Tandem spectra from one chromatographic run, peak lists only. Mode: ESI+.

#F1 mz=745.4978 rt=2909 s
99.1210 = 8
184.0753 = 100
191.1460 = 13
219.1762 = 52
281.1632 = 9
286.2945 = 9
315.1516 = 9
343.2297 = 11
395.4488 = 10
401.9280 = 10
482.9338 = 13
509.1671 = 14
603.2827 = 36
604.5455 = 29
659.3490 = 28
689.3519 = 14
714.8694 = 9

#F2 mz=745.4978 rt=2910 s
184.0852 = 3
203.2105 = 4
219.1145 = 100
604.5629 = 22
616.5365 = 3
671.4797 = 3
672.4130 = 10
689.4072 = 13
715.4507 = 3
727.7727 = 9
728.5742 = 28

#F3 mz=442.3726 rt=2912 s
175.9941 = 3
216.1226 = 2
248.1971 = 3
302.3624 = 2
311.0864 = 17
322.1291 = 3
355.0343 = 3
367.1516 = 5
387.1183 = 100

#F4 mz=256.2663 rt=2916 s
89.0993 = 14
95.1119 = 11
111.1489 = 24
123.1561 = 4
135.1173 = 7
137.0178 = 8
153.1640 = 8
156.1968 = 12
158.1588 = 24
159.2088 = 13
167.2122 = 7
169.1933 = 7
179.9595 = 11
196.1979 = 6
200.1660 = 19
214.2046 = 32
220.2699 = 54
238.2478 = 100
239.1253 = 71

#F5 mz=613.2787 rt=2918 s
95.0865 = 18
97.1025 = 4
97.9150 = 3
109.1024 = 13
123.1181 = 8
126.9501 = 3
239.2396 = 14
259.8890 = 3
311.2920 = 6
312.2998 = 5
340.0087 = 24
357.0698 = 7
358.0742 = 7
397.0588 = 5
403.7679 = 3
422.8673 = 3
444.1850 = 5
445.1874 = 4
457.7120 = 3
499.2447 = 4
500.2485 = 52
501.2510 = 100
525.1157 = 3
540.8914 = 3
544.1283 = 3
556.3127 = 11
557.3142 = 34
605.0707 = 4

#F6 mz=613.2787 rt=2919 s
239.1687 = 31
311.2825 = 2
340.0267 = 18
357.1114 = 3
358.1736 = 3
500.2454 = 4
501.3311 = 6
555.4548 = 3
556.3680 = 28
557.3544 = 86
594.1073 = 3
594.9225 = 7
596.1603 = 100

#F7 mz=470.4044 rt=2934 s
94.8597 = 11
133.0245 = 10
142.0760 = 13
172.1167 = 32
208.1349 = 14
239.0489 = 20
240.0526 = 29
249.0277 = 11
291.7235 = 11
307.7281 = 13
313.6933 = 12
315.6673 = 12
317.0992 = 11
329.7861 = 10
414.0629 = 100
415.0703 = 10
470.3997 = 33

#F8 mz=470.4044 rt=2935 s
123.0842 = 9
163.0990 = 6
189.0389 = 5
208.1666 = 5
235.7844 = 5
239.1920 = 5
251.0977 = 14
287.1079 = 5
287.9415 = 6
302.2974 = 4
313.2910 = 5
317.3283 = 4
324.3669 = 6
327.3863 = 6
337.3909 = 5
362.0989 = 10
369.3421 = 9
378.3694 = 6
388.1071 = 9
395.3100 = 5
398.4256 = 4
407.4743 = 21
410.3866 = 5
411.3015 = 5
413.3582 = 21
414.1716 = 77
415.2105 = 11
424.2182 = 6
425.4199 = 12
426.3712 = 13
435.3015 = 7
440.2970 = 12
452.4122 = 100
453.4287 = 71
455.5197 = 4
462.3825 = 8

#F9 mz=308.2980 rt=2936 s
125.0421 = 4
171.2092 = 11
172.1909 = 5
174.1775 = 9
177.1759 = 14
193.1560 = 4
238.2122 = 20
248.2746 = 11
251.2984 = 5
252.1570 = 16
254.2863 = 6
266.2809 = 16
273.2578 = 29
273.9333 = 7
276.1968 = 7
289.8764 = 35
291.3365 = 100
293.3420 = 16
299.6889 = 13

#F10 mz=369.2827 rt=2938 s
85.0211 = 29
147.0730 = 9
149.1754 = 9
161.2041 = 5
169.1243 = 5
175.2037 = 6
177.2265 = 4
203.1890 = 10
217.1562 = 5
219.1986 = 8
223.2701 = 7
239.3003 = 8
243.2644 = 24
248.2845 = 4
257.2115 = 17
259.3140 = 5
269.3040 = 5
279.2802 = 4
281.2313 = 11
282.3507 = 5
283.3538 = 8
285.3151 = 13
295.3616 = 9
297.3202 = 17
309.3414 = 11
311.3074 = 10
313.3296 = 18
323.3706 = 7
324.3837 = 7
325.2431 = 5
327.2664 = 31
333.3548 = 13
340.4153 = 5
351.3445 = 100
352.2953 = 11

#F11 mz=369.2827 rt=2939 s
95.0793 = 7
123.0863 = 5
135.1378 = 7
147.1361 = 7
149.1328 = 5
165.1327 = 5
175.2195 = 5
189.0898 = 6
215.1741 = 12
217.1393 = 6
219.2224 = 5
233.1944 = 11
237.2597 = 5
241.2443 = 5
243.1762 = 22
245.1818 = 4
251.3069 = 4
253.2954 = 5
257.2903 = 10
259.2718 = 8
261.2307 = 5
271.2820 = 10
279.1697 = 7
281.2267 = 19
295.3001 = 10
297.2614 = 18
299.3154 = 5
311.3702 = 4
312.3003 = 5
313.3004 = 21
323.3864 = 12
327.2317 = 28
340.4006 = 7
349.3641 = 4
351.3173 = 100
352.3243 = 15

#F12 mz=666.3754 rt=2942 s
215.1456 = 3
223.0545 = 3
271.2086 = 7
279.1174 = 8
335.1804 = 11
433.1590 = 4
453.1277 = 6
509.1906 = 39
565.2545 = 16
621.3168 = 100

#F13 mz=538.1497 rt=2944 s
91.0832 = 2
95.0866 = 9
97.1020 = 3
101.0657 = 2
109.1027 = 5
119.8430 = 3
123.1178 = 4
149.0464 = 15
150.0448 = 4
151.0420 = 5
157.1355 = 2
167.0561 = 5
172.1914 = 3
172.2120 = 2
217.8145 = 3
239.0949 = 3
253.2677 = 4
254.2503 = 13
271.2783 = 4
281.0537 = 6
281.2977 = 14
282.0509 = 3
282.2819 = 100
283.0514 = 6
283.2853 = 15
299.0646 = 19
299.3086 = 10
301.0618 = 15
309.3267 = 3
310.3123 = 14
346.9767 = 9
360.6899 = 3
384.1537 = 5
424.8316 = 3
440.2160 = 5
459.0145 = 4

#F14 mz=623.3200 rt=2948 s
147.1183 = 3
148.1218 = 2
189.1659 = 2
190.1687 = 1
223.0535 = 1
239.0483 = 1
244.9999 = 3
246.0040 = 1
279.1178 = 1
295.1124 = 2
296.1151 = 2
321.0331 = 1
377.0957 = 2
378.0981 = 3
379.1013 = 1
433.1586 = 15
434.1619 = 25
435.1645 = 11
510.1928 = 1
566.2571 = 1
623.3237 = 100

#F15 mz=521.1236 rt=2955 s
139.1385 = 3
207.0853 = 9
223.0788 = 38
237.2436 = 7
241.2860 = 4
249.2721 = 3
264.2947 = 12
265.2983 = 8
269.3134 = 4
281.0706 = 75
282.3452 = 4
283.1019 = 6
297.1043 = 20
298.8932 = 27
310.2913 = 7
311.3167 = 9
312.3743 = 7
313.3066 = 5
371.1820 = 4
405.4072 = 6
413.4291 = 3
417.3694 = 6
431.4519 = 43
433.3774 = 4
449.3369 = 100
450.2882 = 4
463.3197 = 7
467.4812 = 8
476.6814 = 9
479.4037 = 3
484.5382 = 4
485.5794 = 11
489.2066 = 3
502.6122 = 47
503.4142 = 90
504.3383 = 17

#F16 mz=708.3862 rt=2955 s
122.0948 = 6
123.9631 = 4
137.9933 = 5
184.0752 = 91
185.0791 = 17
186.0807 = 10
226.1798 = 5
279.1152 = 7
281.1981 = 5
335.1812 = 9
406.4419 = 6
444.1687 = 5
495.2718 = 26
509.1922 = 38
538.0712 = 7
547.8240 = 6
551.3340 = 58
565.2578 = 15
607.3966 = 41
619.8386 = 5
621.3171 = 100
663.4612 = 16
667.2532 = 7

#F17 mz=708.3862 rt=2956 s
184.1380 = 4
505.0381 = 2
607.4425 = 5
621.3519 = 100
663.4655 = 85
664.2970 = 3
667.3654 = 12
690.3961 = 3
691.2727 = 3

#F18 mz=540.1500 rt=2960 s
185.1152 = 9
199.2165 = 12
200.1907 = 4
201.1091 = 8
213.1135 = 4
241.2224 = 15
242.2168 = 7
267.2169 = 7
271.2233 = 4
312.2407 = 5
329.2977 = 7
340.3892 = 39
341.2270 = 5
353.3083 = 4
354.3515 = 4
355.1306 = 4
395.9629 = 13
397.2816 = 7
426.3127 = 3
449.4437 = 5
458.4153 = 4
467.5541 = 26
468.4907 = 10
477.7289 = 13
479.4126 = 4
483.1746 = 15
493.5818 = 5
495.3391 = 93
496.2028 = 5
503.5623 = 3
505.2151 = 5
507.3269 = 13
521.5702 = 27
522.5447 = 84
523.4455 = 100
533.5245 = 6

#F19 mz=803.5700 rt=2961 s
90.9111 = 6
129.9631 = 7
175.1337 = 9
184.0750 = 12
186.9603 = 5
186.9708 = 6
219.1762 = 100
220.1799 = 74
221.1845 = 16
288.3125 = 6
324.6588 = 7
331.0440 = 7
373.3825 = 6
433.7345 = 8
480.0626 = 7
481.1034 = 6
565.2311 = 9
573.1839 = 7
635.4251 = 6
662.9850 = 7
683.5121 = 8
737.0359 = 7
742.4987 = 7
794.1332 = 6

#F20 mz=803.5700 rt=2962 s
182.1209 = 2
203.0464 = 8
204.0893 = 3
219.1068 = 100
220.1081 = 73
221.0928 = 21
560.1224 = 2
561.3160 = 2
562.3096 = 2
673.2147 = 2
674.4088 = 3
716.4602 = 3
729.6205 = 6
730.4800 = 10
768.0626 = 3
785.7018 = 17
786.6299 = 40

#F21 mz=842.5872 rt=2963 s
339.3167 = 30
341.4034 = 18
366.4418 = 18
523.5144 = 49
560.5844 = 18
572.4806 = 25
585.4494 = 51
586.4871 = 49
587.6959 = 35
624.5093 = 32
625.5294 = 27
635.0608 = 30
643.3086 = 30
659.5955 = 25
707.8596 = 31
709.3131 = 23
715.6119 = 23
732.6733 = 21
757.5046 = 22
770.6227 = 19
771.5010 = 36
778.4347 = 32
781.1390 = 38
782.3319 = 33
783.5027 = 49
784.7515 = 27
786.5809 = 55
787.2103 = 20
789.5953 = 26
807.6925 = 83
814.4574 = 18
822.0265 = 28
824.6075 = 100
825.6588 = 78
833.1901 = 18
834.4896 = 29

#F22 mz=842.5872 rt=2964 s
341.3240 = 20
358.8412 = 49
367.4155 = 39
401.3121 = 24
425.4781 = 25
504.4983 = 32
523.5691 = 33
553.5660 = 34
571.6011 = 36
578.7013 = 23
585.5219 = 24
586.5128 = 24
599.6281 = 84
600.6259 = 39
602.5186 = 30
606.2833 = 22
610.6870 = 19
624.3998 = 25
629.8936 = 20
656.4693 = 33
657.8906 = 41
665.6401 = 36
676.4156 = 20
681.4783 = 19
715.5642 = 32
741.2012 = 60
783.8429 = 49
785.6660 = 25
786.4264 = 36
787.6388 = 29
798.4904 = 29
807.7551 = 100
810.9722 = 38
824.6206 = 72
825.6090 = 63
833.4949 = 40

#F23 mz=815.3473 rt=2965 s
116.9692 = 28
184.0751 = 27
185.0788 = 3
195.0381 = 100
219.1762 = 6
339.3271 = 3

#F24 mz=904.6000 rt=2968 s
287.0914 = 8
311.2384 = 11
334.3193 = 15
472.4211 = 10
529.3816 = 8
542.2980 = 13
565.4543 = 6
577.6395 = 6
579.9618 = 9
589.6733 = 14
591.5500 = 6
603.6836 = 63
604.6510 = 43
605.8538 = 100
606.7062 = 8
619.7501 = 9
621.3342 = 7
624.6488 = 13
631.7059 = 27
633.8351 = 28
649.6643 = 9
659.8129 = 20
754.5730 = 10
760.3234 = 7
761.6232 = 11
762.9114 = 12
782.7324 = 27
802.7473 = 6
816.8021 = 11
817.8174 = 15
820.3401 = 13
821.2380 = 6
848.7703 = 6
859.7126 = 8
886.6802 = 31
887.8165 = 37

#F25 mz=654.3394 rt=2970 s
391.1200 = 8
392.1586 = 5
447.2080 = 34
448.2100 = 22
505.1345 = 11
598.3873 = 3
636.7299 = 5
637.3724 = 100
638.3390 = 2

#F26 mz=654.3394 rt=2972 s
391.1591 = 7
392.1725 = 3
447.2315 = 30
448.2125 = 21
505.1792 = 11
523.2960 = 2
591.5049 = 2
598.3430 = 3
623.4523 = 2
637.3824 = 100

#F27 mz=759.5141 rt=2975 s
184.0753 = 100
185.0789 = 13
219.1762 = 4
314.3084 = 22
325.3256 = 2

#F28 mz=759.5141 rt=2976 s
177.1805 = 6
184.0698 = 23
185.0944 = 4
203.1924 = 5
219.1613 = 100
233.2834 = 3
283.1429 = 2
430.2070 = 2
504.2897 = 2
518.3053 = 4
574.3945 = 2
630.4232 = 3
685.8679 = 2
686.5713 = 8
703.4835 = 8
740.7595 = 5
742.3391 = 58

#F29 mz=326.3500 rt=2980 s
85.0463 = 5
109.1045 = 12
125.1347 = 7
126.1568 = 9
152.1066 = 5
153.1890 = 8
239.3018 = 38
241.0648 = 6
251.2104 = 7
270.3285 = 45
272.3250 = 100
280.3035 = 8
284.3224 = 17
294.3179 = 5
309.3512 = 19

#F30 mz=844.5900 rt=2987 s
184.1000 = 12
389.2268 = 15
403.1889 = 11
443.1335 = 13
502.2580 = 13
547.5266 = 20
563.4406 = 17
573.7011 = 44
575.4875 = 12
587.4868 = 26
588.5382 = 12
601.7014 = 20
602.3553 = 15
610.1094 = 12
620.6165 = 15
626.4983 = 31
660.3904 = 14
672.3289 = 14
703.7192 = 18
715.5310 = 11
755.1083 = 12
771.4053 = 21
781.6526 = 69
784.6006 = 24
786.5675 = 53
787.5184 = 16
788.6096 = 95
789.4672 = 16
790.7458 = 16
799.5991 = 23
808.5479 = 16
809.7391 = 19
812.7036 = 13
826.4412 = 100
827.5122 = 35
828.5569 = 11

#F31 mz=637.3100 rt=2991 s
393.0903 = 6
525.1852 = 18
581.2489 = 100
637.3115 = 40

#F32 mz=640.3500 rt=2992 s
106.9094 = 5
140.8551 = 4
163.8265 = 4
195.8166 = 5
197.8481 = 4
303.1451 = 4
303.1719 = 4
332.1360 = 7
342.9344 = 4
387.1921 = 10
388.1971 = 15
412.3577 = 5
433.1557 = 17
434.1606 = 21
453.0995 = 9
527.1804 = 5
528.1987 = 21
583.2545 = 18
584.2615 = 100
617.6014 = 4

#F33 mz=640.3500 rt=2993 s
387.2570 = 4
388.2853 = 6
433.2337 = 12
434.2490 = 20
449.5375 = 4
528.3154 = 6
559.5544 = 2
577.7156 = 3
582.7709 = 2
583.4327 = 24
584.3434 = 97
605.4954 = 3
621.9194 = 7
622.7729 = 11
623.4451 = 100
624.1646 = 2

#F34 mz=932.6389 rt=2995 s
219.1966 = 15
305.3661 = 9
313.1289 = 9
339.2722 = 10
388.2935 = 13
482.5472 = 10
551.8065 = 13
553.4100 = 13
561.4557 = 12
616.7911 = 13
621.4165 = 12
623.3651 = 15
642.5597 = 11
651.3057 = 11
661.8975 = 31
663.7943 = 16
672.9220 = 22
675.6444 = 18
687.7948 = 14
691.6460 = 16
714.6073 = 78
727.3610 = 9
734.6663 = 11
738.7091 = 23
771.6307 = 28
784.6400 = 13
786.5693 = 18
823.5771 = 12
861.6658 = 9
876.7339 = 41
886.3674 = 12
897.7418 = 9
901.0671 = 18
914.8063 = 72
915.8799 = 100
923.4515 = 10

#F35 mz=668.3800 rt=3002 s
223.0544 = 3
271.2082 = 3
272.2120 = 4
273.2154 = 2
279.1174 = 5
280.1210 = 5
281.1233 = 2
335.1806 = 3
336.1841 = 4
337.1873 = 3
434.1624 = 4
435.1639 = 3
454.1313 = 4
455.1338 = 5
509.1904 = 4
510.1942 = 18
511.1965 = 27
566.2584 = 4
567.2601 = 11
622.3207 = 11
623.3237 = 100

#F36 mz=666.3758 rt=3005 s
215.1455 = 3
223.0543 = 4
271.2083 = 7
279.1173 = 9
335.1805 = 10
433.1586 = 4
453.1276 = 6
509.1905 = 39
565.2544 = 16
621.3168 = 100

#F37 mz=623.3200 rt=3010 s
147.1184 = 4
148.1217 = 2
189.1661 = 1
190.1695 = 1
223.0544 = 1
239.0489 = 1
245.0002 = 3
280.1218 = 1
295.1128 = 2
296.1167 = 1
321.0327 = 1
352.1787 = 1
377.0952 = 3
378.0990 = 3
379.1012 = 1
433.1587 = 15
434.1619 = 28
435.1647 = 11
510.1906 = 1
566.2567 = 1
623.3238 = 100

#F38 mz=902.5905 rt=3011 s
242.2863 = 2
274.3020 = 3
311.2237 = 3
401.7792 = 5
454.0415 = 2
497.2459 = 7
503.4397 = 5
551.8636 = 2
577.8315 = 4
601.6281 = 3
602.5448 = 12
603.6200 = 100
605.8271 = 3
621.4453 = 14
631.8953 = 7
651.3989 = 5
662.4763 = 2
673.8905 = 2
684.6906 = 5
703.7030 = 2
716.5151 = 2
842.2634 = 7
867.8142 = 3
885.8329 = 9

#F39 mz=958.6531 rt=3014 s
424.3497 = 18
459.6772 = 21
494.5460 = 6
534.2922 = 18
555.4441 = 16
573.6421 = 8
580.5311 = 7
581.4564 = 10
604.5068 = 9
621.4879 = 100
633.5750 = 6
646.1877 = 9
657.8723 = 13
659.7227 = 19
660.5275 = 7
685.3865 = 12
687.7483 = 21
697.6816 = 4
720.3839 = 18
770.3832 = 6
788.4923 = 24
811.3507 = 8
840.6979 = 20
857.6581 = 16
913.5839 = 20
926.7465 = 13
929.6545 = 27
940.6357 = 37
941.8972 = 13

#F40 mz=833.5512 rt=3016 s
107.0504 = 58
147.0820 = 3
163.1135 = 100
184.0754 = 5
213.0933 = 14
219.1766 = 83
334.1795 = 2
380.1853 = 11
440.2222 = 3
486.2284 = 29
498.2286 = 21
546.2655 = 6
592.2718 = 24

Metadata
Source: Mus musculus
Mass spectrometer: LTQ Orbitrap Velos
Preparation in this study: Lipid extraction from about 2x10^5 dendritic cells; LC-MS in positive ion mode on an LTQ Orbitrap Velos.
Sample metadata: treatment: untreated; material: dendritic cells; time: 0 h; method: lipidomics, positive mode, LTQ Orbitrap Velos
Dataset: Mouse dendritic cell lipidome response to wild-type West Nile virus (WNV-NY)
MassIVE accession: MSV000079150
